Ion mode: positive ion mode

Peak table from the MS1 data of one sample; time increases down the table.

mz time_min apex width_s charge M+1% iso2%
245.883 16.46 9.1e0 5 - - -
602.557 16.47 5.8e1 3 - - -
146.982 16.47 4.3e1 18 - - -
601.542 16.47 3.6e1 6 - - -
558.485 16.47 3.0e1 10 - - -
391.289 16.47 2.7e1 5 - - -
484.397 16.47 2.5e1 7 - - -
693.711 16.47 2.3e1 5 - - -
663.453 16.47 2.2e1 6 - - -
466.392 16.47 1.6e1 4 - - -
649.627 16.48 4.5e1 4 - - -
508.473 16.48 3.5e1 3 - - -
670.616 16.48 3.5e1 5 - - -
496.485 16.48 3.0e1 6 - - -
520.479 16.48 3.0e1 6 - - -
749.549 16.48 2.2e1 5 - - -
664.650 16.49 5.6e1 4 - - -
659.612 16.49 4.8e1 3 - - -
619.598 16.49 4.7e1 8 - - -
631.595 16.49 4.3e1 4 - - -
525.518 16.49 3.1e1 7 - - -
541.552 16.49 2.7e1 15 - - -
509.492 16.49 2.5e1 5 - - -
545.472 16.49 2.0e1 5 - - -
527.428 16.49 1.7e1 3 - - -
765.523 16.49 1.4e1 4 - - -
350.321 16.49 8.1e0 2 - - -
630.583 16.50 5.8e1 8 - - -
548.508 16.50 4.7e1 8 - - -
524.525 16.50 4.2e1 7 - - -
688.672 16.50 3.8e1 5 - - -
570.594 16.50 3.5e1 6 - - -
668.631 16.50 3.4e1 6 - - -
399.303 16.50 2.7e1 9 - - -
639.648 16.50 2.5e1 4 - - -
708.513 16.50 2.2e1 4 - - -
424.361 16.50 2.0e1 6 - - -
441.338 16.50 2.0e1 4 - - -
129.988 16.50 1.5e1 4 - - -
694.487 16.50 1.5e1 5 - - -
633.608 16.51 5.5e1 7 - - -
595.584 16.51 5.5e1 5 - - -
581.577 16.51 4.9e1 9 - - -
736.651 16.51 1.8e1 4 - - -
690.687 16.51 5.2e1 7 - - -
589.545 16.51 4.1e1 10 - - -
553.546 16.51 4.0e1 2 - - -
716.692 16.51 3.6e1 11 - - -
629.561 16.51 3.4e1 7 - - -
452.403 16.51 2.4e1 4 - - -
557.478 16.51 2.2e1 7 - - -
707.704 16.51 1.9e1 6 - - -
761.734 16.51 1.4e1 3 - - -
550.526 16.52 5.8e1 18 - - -
674.641 16.52 5.1e1 5 - - -
567.560 16.52 4.7e1 12 - - -
651.629 16.52 3.4e1 3 - - -
638.222 16.52 1.9e1 4 - - -
415.287 16.52 1.6e1 7 - - -
619.586 16.53 5.3e1 14 - - -
698.649 16.53 3.3e1 10 - - -
532.478 16.53 2.7e1 9 - - -
380.344 16.53 1.8e1 4 - - -
341.269 16.53 1.4e1 5 - - -
427.288 16.53 8.1e0 4 - - -
610.187 16.54 5.9e1 5 1 57 49
522.504 16.54 4.9e1 4 - - -
672.634 16.54 4.4e1 10 - - -
535.498 16.54 3.1e1 16 - - -
612.643 16.54 2.3e1 2 - - -
136.019 16.54 1.5e1 6 - - -
736.768 16.54 1.2e1 4 - - -
538.523 16.55 5.5e1 4 1 52 -
623.619 16.55 5.0e1 6 - - -
565.545 16.55 4.3e1 21 - - -
529.441 16.55 2.2e1 3 - - -
639.223 16.55 1.2e1 3 - - -
616.568 16.56 5.7e1 13 - - -
338.340 16.56 5.6e1 15 - - -
678.668 16.56 4.8e1 14 - - -
603.551 16.56 4.5e1 14 - - -
587.528 16.56 3.5e1 6 - - -
736.667 16.56 2.0e1 4 - - -
335.291 16.56 1.7e1 7 - - -
554.562 16.57 6.0e1 10 1 48 -
637.629 16.57 4.8e1 12 - - -
674.654 16.57 4.6e1 8 - - -
659.625 16.57 4.5e1 5 - - -
615.542 16.57 3.8e1 7 - - -
571.496 16.57 3.6e1 4 - - -
553.540 16.57 3.4e1 3 - - -
559.493 16.57 3.3e1 4 - - -
525.520 16.57 2.5e1 6 - - -
724.690 16.57 2.3e1 4 - - -
749.683 16.57 1.6e1 5 - - -
607.585 16.57 5.7e1 16 - - -
663.656 16.57 3.3e1 4 - - -
413.269 16.57 2.8e1 4 - - -
140.996 16.57 2.2e1 4 - - -
744.706 16.57 2.0e1 5 - - -
384.356 16.57 1.4e1 5 - - -
635.612 16.58 5.9e1 10 - - -
507.464 16.58 2.3e1 6 - - -
380.335 16.58 2.1e1 4 - - -
466.421 16.58 2.0e1 4 - - -
273.165 16.58 1.8e1 3 - - -
704.687 16.59 5.2e1 10 - - -
628.564 16.59 4.5e1 8 - - -
647.625 16.59 4.3e1 6 - - -
563.538 16.60 5.2e1 3 - - -
548.505 16.60 4.9e1 5 - - -
671.607 16.60 4.5e1 7 - - -
627.558 16.60 3.0e1 4 - - -
217.105 16.60 2.5e1 7 - - -
514.524 16.60 2.2e1 4 - - -
505.434 16.60 2.1e1 5 - - -
136.023 16.60 1.9e1 8 - - -
489.347 16.60 1.8e1 5 - - -
355.283 16.60 1.7e1 10 - - -
486.491 16.60 1.3e1 7 - - -
676.643 16.61 6.0e1 5 - - -
549.501 16.61 4.4e1 9 - - -
633.594 16.61 4.2e1 6 - - -
575.523 16.61 4.0e1 12 - - -
702.680 16.61 4.0e1 6 - - -
525.497 16.61 3.5e1 5 - - -
518.463 16.61 2.5e1 7 - - -
645.600 16.62 4.2e1 14 - - -
642.587 16.62 4.1e1 4 - - -
730.697 16.62 3.1e1 6 - - -
714.707 16.62 2.1e1 4 - - -
927.242 16.62 1.6e1 7 - - -
396.337 16.62 1.3e1 5 - - -
658.615 16.62 5.8e1 4 - - -
638.644 16.62 5.4e1 6 - - -
579.556 16.62 5.4e1 5 - - -
577.546 16.62 4.6e1 6 - - -
617.569 16.62 4.4e1 6 - - -
537.512 16.62 3.4e1 3 - - -
485.382 16.62 3.1e1 7 - - -
597.618 16.62 3.0e1 5 - - -
545.481 16.62 2.6e1 7 - - -
721.696 16.62 2.5e1 5 - - -
654.685 16.62 2.2e1 4 - - -
143.957 16.62 1.6e1 5 - - -
778.705 16.62 1.3e1 5 - - -
593.563 16.63 5.5e1 9 - - -
540.538 16.63 5.5e1 4 - - -
655.588 16.63 3.5e1 6 - - -
407.333 16.63 1.8e1 3 - - -
142.103 16.63 1.2e1 3 - - -
574.527 16.64 6.0e1 14 - - -
536.510 16.64 5.1e1 6 - - -
631.595 16.64 4.7e1 9 - - -
581.563 16.64 4.5e1 5 - - -
678.687 16.64 4.5e1 3 - - -
667.631 16.64 4.0e1 3 - - -
692.678 16.64 3.4e1 3 - - -
586.521 16.64 3.0e1 4 - - -
183.193 16.64 1.0e1 4 - - -
690.669 16.65 4.7e1 3 - - -
401.290 16.65 4.0e1 9 - - -
510.489 16.65 3.8e1 7 - - -
520.486 16.65 2.9e1 4 - - -
509.478 16.65 2.6e1 6 - - -
424.367 16.65 2.2e1 3 - - -
495.459 16.65 2.1e1 5 - - -
528.544 16.65 1.8e1 4 - - -
664.673 16.66 5.9e1 4 - - -
686.646 16.66 4.6e1 5 - - -
397.327 16.66 2.3e1 5 - - -
751.519 16.66 2.0e1 6 - - -
357.264 16.67 4.6e1 13 - - -
629.575 16.67 3.2e1 6 - - -
510.504 16.67 3.1e1 6 - - -
443.333 16.67 2.5e1 5 - - -
663.473 16.67 2.5e1 5 - - -
437.352 16.68 4.0e1 5 - - -
698.632 16.68 3.7e1 5 - - -
508.470 16.68 3.0e1 5 - - -
529.424 16.68 2.6e1 7 - - -
112.087 16.68 1.0e1 5 - - -
478.454 16.68 1.0e1 4 - - -
536.521 16.68 4.1e1 4 - - -
569.583 16.68 2.8e1 7 - - -
399.307 16.68 2.5e1 7 - - -
136.023 16.68 1.9e1 8 - - -
379.307 16.68 1.7e1 5 - - -
624.635 16.69 5.9e1 5 - - -
616.578 16.69 5.7e1 3 - - -
697.643 16.69 2.5e1 3 - - -
407.341 16.69 2.0e1 4 - - -
650.657 16.70 5.2e1 5 - - -
338.344 16.70 5.0e1 14 - - -
526.531 16.70 3.8e1 2 - - -
512.522 16.70 3.3e1 7 - - -
525.507 16.70 3.0e1 3 - - -
273.166 16.70 2.6e1 5 - - -
675.657 16.70 2.6e1 3 - - -
611.639 16.70 2.0e1 7 - - -
457.341 16.70 1.0e1 4 - - -
644.601 16.71 5.7e1 4 - - -
551.527 16.71 4.7e1 13 - - -
600.529 16.71 4.5e1 10 - - -
581.581 16.71 4.5e1 4 - - -
587.518 16.71 3.3e1 5 - - -
668.624 16.71 2.8e1 5 - - -
507.449 16.72 2.7e1 4 - - -
217.110 16.72 2.6e1 5 - - -
484.375 16.72 1.8e1 6 - - -
538.524 16.73 5.4e1 3 - - -
273.169 16.73 3.2e1 7 - - -
487.367 16.73 2.9e1 10 - - -
511.498 16.73 2.3e1 4 - - -
701.666 16.73 2.1e1 6 - - -
764.773 16.73 1.5e1 4 - - -
554.549 16.73 5.2e1 2 - - -
626.577 16.73 4.1e1 9 - - -
601.544 16.73 3.5e1 3 - - -
487.378 16.73 2.5e1 4 - - -
528.552 16.73 2.4e1 9 - - -
602.560 16.74 6.0e1 20 - - -
537.508 16.74 4.9e1 9 - - -
656.593 16.74 4.8e1 8 - - -
718.695 16.74 3.7e1 3 - - -
573.513 16.74 2.8e1 3 - - -
103.956 16.74 2.5e1 10 - - -
737.684 16.74 1.9e1 6 - - -
339.342 16.74 1.7e1 4 - - -
649.639 16.75 5.2e1 6 - - -
647.620 16.75 4.5e1 6 - - -
684.625 16.75 3.5e1 6 - - -
542.553 16.75 2.5e1 9 - - -
611.652 16.75 1.9e1 3 - - -
129.990 16.75 1.6e1 7 - - -
512.403 16.75 1.6e1 4 - - -
563.529 16.76 4.2e1 9 - - -
522.493 16.76 3.9e1 2 - - -
547.490 16.76 3.6e1 3 - - -
575.515 16.76 3.2e1 4 - - -
577.398 16.76 1.5e1 3 - - -
574.518 16.77 4.4e1 5 - - -
577.547 16.77 4.3e1 7 - - -
629.569 16.77 4.3e1 15 - - -
642.592 16.77 4.1e1 6 - - -
535.489 16.77 3.9e1 8 - - -
683.620 16.77 2.4e1 4 - - -
534.500 16.78 4.9e1 18 - - -
617.576 16.78 4.6e1 6 - - -
688.668 16.78 3.9e1 3 - - -
539.520 16.78 3.7e1 11 - - -
512.513 16.78 3.4e1 7 - - -
146.982 16.78 3.2e1 6 - - -
527.435 16.78 2.0e1 3 - - -
466.428 16.78 1.8e1 6 - - -
542.438 16.78 1.6e1 7 - - -
515.432 16.78 1.3e1 5 - - -
582.598 16.79 6.1e1 3 - - -
674.652 16.79 4.8e1 9 - - -
714.665 16.79 3.2e1 6 1 69 -
535.502 16.79 3.0e1 7 - - -
613.549 16.79 2.7e1 5 - - -
712.685 16.79 2.7e1 4 - - -
605.570 16.79 5.8e1 6 - - -
628.557 16.79 5.7e1 5 - - -
588.532 16.79 4.9e1 11 - - -
603.544 16.79 4.4e1 4 - - -
553.544 16.79 4.3e1 9 - - -
615.545 16.79 4.1e1 10 - - -
313.238 16.79 3.1e1 10 - - -
531.461 16.79 2.5e1 13 - - -
555.575 16.79 2.4e1 4 - - -
528.541 16.79 1.7e1 3 - - -
554.548 16.80 5.3e1 4 - - -
624.642 16.80 5.3e1 5 - - -
631.575 16.80 5.2e1 4 - - -
654.604 16.80 4.6e1 6 - - -
526.530 16.81 4.6e1 5 - - -
661.631 16.81 4.4e1 5 - - -
657.601 16.81 4.3e1 12 - - -
510.501 16.81 3.6e1 3 - - -
752.695 16.81 1.6e1 4 - - -
470.468 16.81 1.2e1 3 - - -
562.525 16.82 5.9e1 5 - - -
565.536 16.82 5.0e1 9 - - -
663.466 16.82 3.3e1 7 - - -
533.479 16.82 2.8e1 7 - - -
775.605 16.82 1.6e1 3 - - -
658.608 16.83 5.3e1 4 - - -
540.536 16.83 5.3e1 8 - - -
684.612 16.83 3.8e1 3 - - -
385.296 16.83 2.6e1 8 - - -
468.417 16.83 2.3e1 3 - - -
384.352 16.83 1.4e1 8 - - -
619.595 16.84 5.3e1 9 - - -
524.511 16.84 5.0e1 14 - - -
563.519 16.84 4.2e1 3 - - -
357.261 16.84 3.9e1 11 - - -
703.563 16.84 3.7e1 4 - - -
699.650 16.84 2.8e1 5 - - -
527.535 16.84 2.6e1 5 - - -
647.621 16.84 4.3e1 4 - - -
536.171 16.84 4.0e1 7 - - -
750.527 16.84 2.4e1 4 - - -
601.533 16.85 3.9e1 3 - - -
560.503 16.85 3.6e1 6 - - -
571.485 16.85 3.1e1 4 - - -
380.338 16.85 1.9e1 3 - - -
493.448 16.85 1.8e1 8 - - -
658.482 16.85 1.5e1 5 - - -
548.516 16.86 5.2e1 16 - - -
577.536 16.86 4.9e1 13 - - -
628.573 16.86 4.5e1 11 - - -
645.612 16.86 4.0e1 7 - - -
675.639 16.86 3.7e1 5 - - -
498.499 16.86 3.1e1 4 - - -
509.472 16.86 2.8e1 5 - - -
492.457 16.86 1.8e1 3 - - -
575.523 16.87 4.3e1 11 - - -
712.663 16.87 3.9e1 4 - - -
561.512 16.87 3.8e1 5 - - -
586.535 16.87 3.1e1 5 - - -
760.729 16.87 2.5e1 5 - - -
545.487 16.87 2.2e1 3 - - -
557.463 16.87 2.2e1 4 - - -
758.699 16.87 2.0e1 4 - - -
709.506 16.87 1.4e1 4 - - -
595.582 16.88 5.4e1 3 - - -
554.557 16.88 5.3e1 2 - - -
642.583 16.88 4.1e1 12 - - -
537.515 16.88 3.9e1 13 - - -
533.366 16.88 2.0e1 8 - - -
719.710 16.88 1.8e1 3 - - -
477.421 16.88 1.7e1 6 - - -
444.327 16.88 1.4e1 4 - - -
182.191 16.89 5.2e1 25 - - -
656.597 16.89 4.5e1 4 - - -
570.588 16.89 3.4e1 8 - - -
511.494 16.89 2.5e1 5 - - -
495.457 16.89 2.2e1 3 - - -
408.369 16.89 1.5e1 5 - - -
541.565 16.89 1.4e1 5 - - -
619.583 16.90 5.8e1 4 - - -
665.663 16.90 4.5e1 6 - - -
494.456 16.90 2.6e1 4 - - -
591.554 16.90 5.6e1 9 - - -
614.543 16.90 5.0e1 4 - - -
536.509 16.90 4.7e1 5 - - -
694.660 16.90 4.4e1 6 - - -
714.659 16.90 3.5e1 6 - - -
539.533 16.90 3.4e1 6 - - -
445.324 16.90 3.1e1 4 - - -
102.127 16.90 3.1e1 23 - - -
637.628 16.91 5.5e1 8 - - -
670.621 16.91 4.9e1 6 - - -
718.707 16.91 3.7e1 7 - - -
547.495 16.91 3.7e1 5 - - -
512.507 16.91 3.1e1 4 - - -
449.368 16.91 1.5e1 6 - - -
419.328 16.91 9.1e0 5 - - -
593.576 16.92 6.0e1 12 - - -
621.606 16.92 5.8e1 20 - - -
615.540 16.92 4.3e1 6 - - -
635.622 16.93 5.7e1 6 - - -
617.566 16.93 5.4e1 9 - - -
686.630 16.93 4.6e1 10 - - -
588.534 16.93 3.9e1 4 - - -
499.380 16.93 1.7e1 7 - - -
136.022 16.93 1.5e1 5 - - -
555.458 16.93 1.1e1 4 - - -
581.581 16.94 4.8e1 6 - - -
129.989 16.94 2.2e1 9 - - -
616.570 16.95 5.8e1 6 - - -
393.297 16.95 5.3e1 6 - - -
540.543 16.95 5.2e1 3 - - -
601.533 16.95 4.6e1 3 - - -
577.542 16.95 4.5e1 6 - - -
603.560 16.95 4.6e1 9 - - -
679.660 16.95 4.4e1 6 - - -
572.494 16.95 3.5e1 3 - - -
765.482 16.95 2.6e1 4 - - -
752.711 16.95 2.1e1 4 - - -
595.585 16.96 5.9e1 5 - - -
565.547 16.96 4.6e1 10 - - -
567.547 16.96 4.4e1 4 - - -
615.556 16.96 3.8e1 2 - - -
537.505 16.96 3.7e1 6 - - -
385.295 16.96 3.2e1 6 - - -
519.457 16.96 2.5e1 9 - - -
555.570 16.96 1.8e1 7 - - -
557.572 16.96 1.2e1 6 - - -
628.574 16.97 4.2e1 4 - - -
670.610 16.97 3.8e1 4 - - -
149.026 16.97 2.6e1 3 - - -
273.169 16.97 2.3e1 5 - - -
747.584 16.97 1.9e1 4 - - -
644.604 16.98 5.9e1 10 - - -
182.188 16.98 5.3e1 5 - - -
686.644 16.98 4.6e1 5 - - -
524.518 16.98 4.5e1 4 - - -
